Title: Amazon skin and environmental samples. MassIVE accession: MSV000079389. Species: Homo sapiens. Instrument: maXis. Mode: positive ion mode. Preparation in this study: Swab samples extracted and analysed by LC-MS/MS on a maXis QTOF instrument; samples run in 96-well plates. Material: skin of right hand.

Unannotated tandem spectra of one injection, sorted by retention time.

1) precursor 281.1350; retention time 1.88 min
strong (>30%): 251.178 265.137 281.138
medium (5-30%): 97.065 123.044 137.096 149.026 158.994 217.068 263.200

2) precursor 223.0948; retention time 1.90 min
strong (>30%): 113.065 139.105 141.063 141.966 151.113 172.105 191.076 201.244 206.087 223.098

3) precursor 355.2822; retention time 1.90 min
strong (>30%): 116.117 183.103 205.052 215.963 222.118 236.117 355.281
medium (5-30%): 172.100 181.055 295.103

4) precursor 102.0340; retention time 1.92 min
strong (>30%): 79.018 88.024 97.030
medium (5-30%): 79.088 84.962 88.120 93.101 100.035
weak (<5%): 79.891 99.943

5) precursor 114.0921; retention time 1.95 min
strong (>30%): 114.092
medium (5-30%): 95.087

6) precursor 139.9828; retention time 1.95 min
strong (>30%): 95.091 107.035 116.966 139.983
medium (5-30%): 81.945 97.993 102.969 111.047 113.963 117.023

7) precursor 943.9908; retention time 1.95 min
strong (>30%): 419.130 943.989
medium (5-30%): 145.050 303.962 311.060 341.128 587.130 673.551 687.121 739.550

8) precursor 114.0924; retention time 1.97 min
strong (>30%): 114.092
medium (5-30%): 85.066 90.949 111.975

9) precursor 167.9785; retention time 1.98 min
strong (>30%): 84.963 126.949 141.016 141.055 144.966 149.020 149.965 154.989 156.052 167.976

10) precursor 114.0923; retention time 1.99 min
strong (>30%): 114.093
medium (5-30%): 96.082 97.067

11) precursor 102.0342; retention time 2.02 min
strong (>30%): 79.018
medium (5-30%): 88.024 88.057 97.025 100.035
weak (<5%): 88.910

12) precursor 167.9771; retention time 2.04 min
strong (>30%): 84.973 125.057 125.987 133.052 139.115 141.058 144.004 151.098 156.069 167.976

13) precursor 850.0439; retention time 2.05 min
strong (>30%): 808.000
medium (5-30%): 129.050 272.921 441.996 446.678 479.285 501.169 524.114 598.718 675.971

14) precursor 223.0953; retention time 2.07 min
strong (>30%): 223.096
medium (5-30%): 109.099 125.101 141.958 157.960 161.996 163.058 179.139 190.980 202.054

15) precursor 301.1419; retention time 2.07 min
strong (>30%): 98.977 114.093 158.082 240.114 263.083 301.137
medium (5-30%): 137.061 163.045 218.861 279.097

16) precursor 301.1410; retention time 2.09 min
strong (>30%): 137.062 165.095 173.134 232.927 243.084 258.254 268.073 283.169 299.264 301.143

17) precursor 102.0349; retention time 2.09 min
strong (>30%): 79.018 88.023 91.027 97.028
medium (5-30%): 99.987

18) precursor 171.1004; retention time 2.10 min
strong (>30%): 85.066 97.995 125.987 136.079 138.064 141.061 145.000 148.021 152.971 171.100

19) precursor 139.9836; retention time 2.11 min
strong (>30%): 95.085 98.956 108.966 110.972 116.970 139.983
medium (5-30%): 114.089 120.978 121.968 123.082

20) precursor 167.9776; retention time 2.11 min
strong (>30%): 121.979 125.985 126.954 144.004 149.029 149.096 156.062 158.043 165.090 167.976

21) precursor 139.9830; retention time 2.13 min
strong (>30%): 116.966 121.103 139.982
medium (5-30%): 98.958 113.091 117.027 121.979 123.075 128.040 130.041

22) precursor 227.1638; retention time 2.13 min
strong (>30%): 99.046 113.968 127.109 146.934 153.097 167.068 168.097 181.055 209.150 227.167

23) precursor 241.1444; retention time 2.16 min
strong (>30%): 132.044 172.100 181.086 182.089 183.108 188.931 223.135 225.146 234.112 241.141

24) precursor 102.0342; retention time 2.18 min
strong (>30%): 79.018 88.023 91.031
medium (5-30%): 78.943 92.024

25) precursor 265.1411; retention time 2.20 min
strong (>30%): 168.040 265.145
medium (5-30%): 113.133 137.099 204.074 211.175 222.906 222.930 231.140 249.144

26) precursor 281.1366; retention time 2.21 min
strong (>30%): 84.048 97.071 143.106 149.024 150.028 163.149 165.095 205.087 258.969 268.070

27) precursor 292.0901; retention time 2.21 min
strong (>30%): 123.045 139.041
medium (5-30%): 124.048 125.053 152.041 161.066 165.070 201.047 250.124 267.049

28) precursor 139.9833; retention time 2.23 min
strong (>30%): 98.957 139.982
medium (5-30%): 81.014 82.030 93.070 95.091 97.067 119.033 122.972 123.084

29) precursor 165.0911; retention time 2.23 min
strong (>30%): 123.075 123.115 125.981 145.959 147.049 162.062
medium (5-30%): 125.068

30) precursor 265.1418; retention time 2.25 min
strong (>30%): 265.140
medium (5-30%): 95.087 107.076 119.092 178.122 198.145 207.098 224.104 232.151 247.130

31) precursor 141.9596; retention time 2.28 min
strong (>30%): 81.070 82.936 83.020 97.064 100.037 100.051 101.043 107.088 117.964 125.095

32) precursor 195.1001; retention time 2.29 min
strong (>30%): 107.088 135.044 136.074 152.109 153.052 155.064 169.137 174.025 186.091 195.097

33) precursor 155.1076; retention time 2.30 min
strong (>30%): 93.068 99.082 108.026 109.103 113.972 137.057 137.096 140.047 143.006 155.109

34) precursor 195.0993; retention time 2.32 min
strong (>30%): 85.072 89.062 101.057 107.088 163.042 167.978 170.054 172.991 174.075 195.102

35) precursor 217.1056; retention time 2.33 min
strong (>30%): 153.101 158.081 165.090 166.085 176.930 183.099 217.107
medium (5-30%): 171.082 172.134 173.081

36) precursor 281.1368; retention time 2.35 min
strong (>30%): 139.110 173.011 186.072 195.104 219.120 221.088 223.129 239.114 256.913 263.042

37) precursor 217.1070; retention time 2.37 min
strong (>30%): 84.960 113.970 158.090 165.049 171.155 172.095 173.087 199.133 214.044 215.087

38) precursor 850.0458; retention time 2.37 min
strong (>30%): 562.202 584.027 675.993 725.169 807.995 850.039
medium (5-30%): 249.903 405.999 480.038 662.176

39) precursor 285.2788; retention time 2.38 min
strong (>30%): 285.281
medium (5-30%): 89.060 95.087 143.108 215.209 238.911 244.888 265.252 267.019 267.191

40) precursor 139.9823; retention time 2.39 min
strong (>30%): 99.061 116.031 116.966 139.983
medium (5-30%): 85.070 97.989 99.959 118.031 121.973 123.080

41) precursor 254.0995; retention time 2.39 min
strong (>30%): 107.090 111.083 166.064 167.006 182.916 193.192 193.995 208.060 237.111 254.100

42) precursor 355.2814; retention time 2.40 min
strong (>30%): 329.130 355.278
medium (5-30%): 258.976 265.106 291.121 293.122 297.032 313.283 313.336 331.080

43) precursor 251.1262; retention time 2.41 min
strong (>30%): 193.081 251.128
medium (5-30%): 127.108 137.057 175.029 191.101 193.053 205.012 232.148 235.168

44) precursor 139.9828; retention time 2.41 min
strong (>30%): 81.066 97.993 98.954 121.030 139.982
medium (5-30%): 80.946 119.057 121.977 126.033 126.965

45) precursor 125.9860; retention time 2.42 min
strong (>30%): 84.961 97.068 97.099 99.082 109.024 109.064

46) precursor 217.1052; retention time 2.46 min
strong (>30%): 127.041 141.094 155.076 158.079 171.101 172.100 176.932 199.095 214.085 217.105

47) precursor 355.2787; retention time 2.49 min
strong (>30%): 132.064 161.056 183.064 183.099 206.060 225.156 297.145 313.079 320.108 325.078

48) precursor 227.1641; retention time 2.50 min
strong (>30%): 93.072 107.059 109.103 125.100 127.109 127.977 149.138 158.081 185.079 227.167

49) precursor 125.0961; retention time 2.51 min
strong (>30%): 84.962 104.118 107.082 114.027 125.094

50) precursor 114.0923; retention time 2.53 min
strong (>30%): 114.092
medium (5-30%): 96.086

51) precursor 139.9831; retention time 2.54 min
strong (>30%): 82.026 94.062 95.087 97.065 97.102 99.083 113.097 115.976 121.975 139.982

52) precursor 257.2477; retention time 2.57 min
strong (>30%): 257.250
medium (5-30%): 75.048 99.120 105.071 123.122 137.057 169.044 183.102 240.111 248.100

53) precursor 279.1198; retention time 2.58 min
strong (>30%): 149.023 205.084 259.067 268.074 279.120
medium (5-30%): 135.086 153.056 214.059 248.056 254.031

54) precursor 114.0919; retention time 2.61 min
strong (>30%): 114.093
medium (5-30%): 96.082

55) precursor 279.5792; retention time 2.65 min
strong (>30%): 149.024 185.082 259.064 268.069
medium (5-30%): 98.976 135.118 220.078 237.029 269.073 277.075

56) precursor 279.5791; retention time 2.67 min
strong (>30%): 149.021 185.079 218.086 259.064 268.070
medium (5-30%): 178.095 202.053 223.055 270.085 277.077

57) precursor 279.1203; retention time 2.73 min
strong (>30%): 279.121
medium (5-30%): 99.063 149.023 158.078 159.119 205.085 260.154
weak (<5%): 179.126 243.155 257.061

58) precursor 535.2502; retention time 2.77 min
strong (>30%): 279.120
medium (5-30%): 220.069 238.079 254.096 280.123 281.132 307.148 347.117 412.118 435.178

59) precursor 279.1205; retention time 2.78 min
strong (>30%): 149.024 279.121
medium (5-30%): 89.060 155.075 158.999 167.075 205.091 223.096 239.087 248.090

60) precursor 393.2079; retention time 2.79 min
strong (>30%): 393.209
medium (5-30%): 83.085 120.083 164.082 219.103 235.126 236.166 275.083 291.138 332.228

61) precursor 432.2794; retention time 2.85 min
strong (>30%): 89.061 106.054 133.086 177.113 412.926 415.256 416.259 432.284
medium (5-30%): 252.197 326.104

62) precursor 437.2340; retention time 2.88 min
strong (>30%): 85.028 140.068 239.082 251.096 254.105 277.161 387.148 395.022 435.230 437.232

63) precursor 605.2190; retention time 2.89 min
strong (>30%): 605.218
medium (5-30%): 182.129 249.107 265.113 309.129 321.126 337.105 347.091 369.085 481.137

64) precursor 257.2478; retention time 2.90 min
strong (>30%): 257.245
medium (5-30%): 102.065 111.083 126.106 133.062 181.060 209.114 211.138 228.071 254.069

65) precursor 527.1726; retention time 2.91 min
strong (>30%): 181.050 199.061 211.079 249.150 267.156 283.151 307.108 317.085 525.287 527.169

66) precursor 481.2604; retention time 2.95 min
strong (>30%): 181.051 481.258
medium (5-30%): 151.046 181.092 185.084 265.134 267.153 286.126 293.187 391.112

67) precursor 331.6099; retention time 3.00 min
strong (>30%): 98.978 137.059 158.997 211.072 238.102 249.092 277.117 320.104 321.109 329.101

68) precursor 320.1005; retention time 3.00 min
strong (>30%): 137.061 143.096 153.022 201.041 206.055 246.112 265.138 278.102 297.022 303.280

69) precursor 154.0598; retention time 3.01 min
strong (>30%): 154.060
medium (5-30%): 127.038 151.033
weak (<5%): 88.027 112.047 121.047 128.038 129.046 139.056 152.035

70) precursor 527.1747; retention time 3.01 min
strong (>30%): 181.050 185.080 525.288
medium (5-30%): 182.054 199.063 267.157 307.112 309.136 325.100 343.096

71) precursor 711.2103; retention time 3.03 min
strong (>30%): 181.053 205.092 249.112 267.122 549.154 711.210
medium (5-30%): 221.079 294.079 381.163 550.152

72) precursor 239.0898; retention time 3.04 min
strong (>30%): 239.090
medium (5-30%): 95.085 104.073 111.085 123.084 123.122 172.097 194.061 236.823
weak (<5%): 192.144

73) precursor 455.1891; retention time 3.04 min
strong (>30%): 239.090
medium (5-30%): 123.049 169.049 189.092 240.094 241.146 256.133 303.089 308.164 313.202

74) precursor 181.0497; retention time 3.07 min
strong (>30%): 157.995 181.053
medium (5-30%): 107.072 107.088 115.076 132.057 140.952 141.960 144.001 163.131

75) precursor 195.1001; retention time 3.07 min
strong (>30%): 138.960 145.017 145.038 149.096 159.066 167.075 167.129 170.988 178.132 195.099

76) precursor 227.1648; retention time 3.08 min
strong (>30%): 82.073 98.074 113.067 127.112 128.112 163.157 186.061 203.067 209.151 227.168

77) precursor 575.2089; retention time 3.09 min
strong (>30%): 575.208
medium (5-30%): 172.097 172.129 204.119 221.126 278.995 301.096 351.095 383.118 396.133

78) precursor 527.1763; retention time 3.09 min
strong (>30%): 181.050 267.159
medium (5-30%): 172.103 199.064 265.150 295.140 297.138 344.113 523.068 527.180

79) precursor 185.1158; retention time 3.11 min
strong (>30%): 185.115
medium (5-30%): 123.122 143.053 144.002 145.109 163.122 166.095 167.011 170.064 177.048

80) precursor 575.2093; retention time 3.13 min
strong (>30%): 575.210
medium (5-30%): 182.056 250.115
weak (<5%): 181.050 226.153 227.171 229.089 295.052 305.100 443.174

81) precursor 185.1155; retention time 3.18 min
strong (>30%): 185.115
medium (5-30%): 93.076 101.062 125.063 125.968 127.100 129.070 139.996 145.106 167.110

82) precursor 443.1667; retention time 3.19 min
strong (>30%): 443.166
medium (5-30%): 86.098 118.087 133.091 217.057 222.079 231.098 421.212 426.825 441.208

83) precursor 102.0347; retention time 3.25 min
strong (>30%): 79.022 88.027 97.029 99.993

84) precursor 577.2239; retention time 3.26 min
strong (>30%): 577.224
medium (5-30%): 87.047 201.131 234.087 267.153 326.110 401.157 414.244 574.224 575.209

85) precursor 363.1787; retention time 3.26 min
strong (>30%): 137.061 143.094 161.053 181.053 197.052 207.098 301.122 344.161 361.159 363.175

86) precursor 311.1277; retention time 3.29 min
strong (>30%): 183.083 219.079 225.094 237.091 238.091 309.163 311.130
medium (5-30%): 211.076 249.092 251.108

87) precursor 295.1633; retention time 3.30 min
strong (>30%): 107.050 121.042 139.052 149.096 177.012 183.083 199.076 237.089 279.138 295.165

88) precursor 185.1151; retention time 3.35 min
strong (>30%): 145.103 163.115 185.115
medium (5-30%): 75.027 97.065 98.974 147.052 157.141 163.038 165.062

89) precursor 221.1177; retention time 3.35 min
strong (>30%): 83.088 171.084 177.093 182.081 191.073 200.176 201.080 206.095 210.049 221.115

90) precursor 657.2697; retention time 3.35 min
strong (>30%): 177.094 211.073 252.042 261.168 263.130 281.120 309.116 311.126 330.139 589.338

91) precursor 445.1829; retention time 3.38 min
strong (>30%): 445.182
medium (5-30%): 97.065 165.055 181.052 250.098 278.105 359.033 384.173 427.293 443.333

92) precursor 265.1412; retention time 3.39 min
strong (>30%): 249.111 265.139
medium (5-30%): 190.064 193.054 205.084 205.130 220.048 229.050 247.132 257.085

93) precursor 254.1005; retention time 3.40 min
strong (>30%): 172.098 254.101
medium (5-30%): 87.049 147.078 167.070 177.054 195.100 213.045 213.109 218.068

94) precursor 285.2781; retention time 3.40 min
strong (>30%): 97.102 139.049 153.057 181.053 228.056 245.072 257.111 264.120 267.176 285.275

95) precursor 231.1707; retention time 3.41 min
strong (>30%): 85.046 87.046 107.088 109.024 123.047 143.144 167.111 170.061 172.099 215.127

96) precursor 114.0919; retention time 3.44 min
strong (>30%): 114.091
medium (5-30%): 96.082

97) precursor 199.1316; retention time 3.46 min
strong (>30%): 199.132
medium (5-30%): 95.054 114.035 153.022 156.089 157.067 158.003 183.147 186.064 187.091

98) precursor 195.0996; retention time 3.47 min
strong (>30%): 195.102
medium (5-30%): 89.062 93.070 129.077 140.042 143.051 146.034 157.064 172.053 177.059

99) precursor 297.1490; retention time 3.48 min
strong (>30%): 107.049 131.050 133.064 149.059 177.094 199.073 211.075 212.077 279.137 297.152

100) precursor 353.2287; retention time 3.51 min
strong (>30%): 351.212 353.232
medium (5-30%): 131.091 219.020 235.138 237.111 263.916 335.223 351.122 351.168
